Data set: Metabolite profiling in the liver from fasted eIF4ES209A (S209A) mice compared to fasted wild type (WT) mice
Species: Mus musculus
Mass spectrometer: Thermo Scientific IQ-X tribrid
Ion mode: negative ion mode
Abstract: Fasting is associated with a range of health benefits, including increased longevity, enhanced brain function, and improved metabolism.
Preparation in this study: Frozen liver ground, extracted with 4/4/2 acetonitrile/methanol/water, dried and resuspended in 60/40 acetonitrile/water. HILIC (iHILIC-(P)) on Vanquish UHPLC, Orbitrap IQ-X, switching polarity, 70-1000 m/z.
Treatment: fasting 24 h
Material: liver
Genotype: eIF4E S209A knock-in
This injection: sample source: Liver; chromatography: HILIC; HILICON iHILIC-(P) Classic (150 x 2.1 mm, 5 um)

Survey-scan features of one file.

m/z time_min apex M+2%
227.801 1.50 1.3e5 -
292.161 1.50 1.3e5 -
293.150 1.50 1.2e5 -
371.280 1.50 1.2e5 -
295.228 1.50 1.2e5 -
96.970 1.50 1.1e5 -
371.208 1.50 1.0e5 -
494.258 1.50 1.0e5 -
299.187 1.50 1.0e5 -
269.249 1.50 9.9e4 -
712.492 1.50 9.5e4 -
283.192 1.50 9.3e4 -
385.223 1.50 9.3e4 -
546.275 1.50 6.8e4 -
273.135 1.50 6.8e4 -
387.203 1.50 6.7e4 -
335.223 1.50 6.6e4 -
325.201 1.50 6.5e4 -
127.113 1.50 6.4e4 -
485.291 1.50 6.3e4 -
153.092 1.50 6.1e4 -
473.276 1.50 5.9e4 -
229.108 1.50 5.6e4 -
285.171 1.50 5.3e4 -
88.988 1.50 5.1e4 -
319.193 1.50 5.1e4 -
343.249 1.50 5.0e4 -
431.265 1.50 4.9e4 -
245.140 1.50 4.2e4 -
870.584 1.53 2.4e5 -
804.554 1.53 2.3e5 -
349.239 1.53 2.0e5 -
141.092 1.53 1.8e5 -
890.555 1.53 1.7e5 -
375.203 1.53 1.6e5 -
223.129 1.53 1.2e5 -
239.060 1.53 9.6e4 -
211.134 1.53 8.3e4 -
417.213 1.53 8.2e4 -
324.698 1.53 7.8e4 -
369.265 1.53 7.1e4 -
354.190 1.53 5.7e4 -
355.249 1.53 4.6e4 -
271.155 1.53 4.5e4 -
369.228 1.53 4.3e4 -
215.165 1.55 2.4e5 -
864.539 1.55 2.3e5 -
740.522 1.55 2.0e5 -
198.114 1.55 1.9e5 -
409.236 1.55 1.9e5 -
178.110 1.55 1.7e5 -
335.197 1.55 1.5e5 -
265.137 1.55 1.5e5 -
357.228 1.55 1.4e5 -
659.344 1.55 1.4e5 -
257.176 1.55 1.3e5 -
780.554 1.55 1.2e5 -
745.482 1.55 1.1e5 -
719.466 1.55 1.0e5 -
695.465 1.55 9.5e4 -
288.620 1.55 9.5e4 -
236.096 1.55 9.2e4 -
737.496 1.55 8.7e4 -
298.275 1.55 8.5e4 -
96.284 1.55 8.5e4 -
722.487 1.55 8.4e4 -
188.101 1.55 8.0e4 -
631.348 1.55 7.2e4 -
692.450 1.55 6.5e4 -
84.723 1.55 5.9e4 -
268.192 1.55 5.4e4 -
96.286 1.55 4.8e4 -
93.617 1.55 4.8e4 -
726.509 1.55 4.6e4 -
638.331 1.55 4.5e4 -
96.396 1.55 4.1e4 -
195.051 1.55 4.1e4 -
830.560 1.55 4.1e4 -
239.129 1.55 3.6e4 -
187.098 1.57 2.4e5 -
175.098 1.57 2.2e5 -
353.233 1.57 2.2e5 -
697.481 1.57 2.2e5 -
328.189 1.57 2.1e5 -
343.213 1.57 1.9e5 -
176.113 1.57 1.9e5 -
185.028 1.57 1.8e5 -
756.555 1.57 1.8e5 -
299.223 1.57 1.7e5 -
698.487 1.57 1.6e5 -
608.357 1.57 1.5e5 -
799.561 1.57 1.4e5 -
614.331 1.57 1.3e5 -
242.140 1.57 1.3e5 -
218.457 1.57 1.3e5 -
149.108 1.57 1.2e5 -
671.466 1.57 1.1e5 -
389.291 1.57 1.0e5 -
420.229 1.57 1.0e5 -
197.118 1.57 1.0e5 -
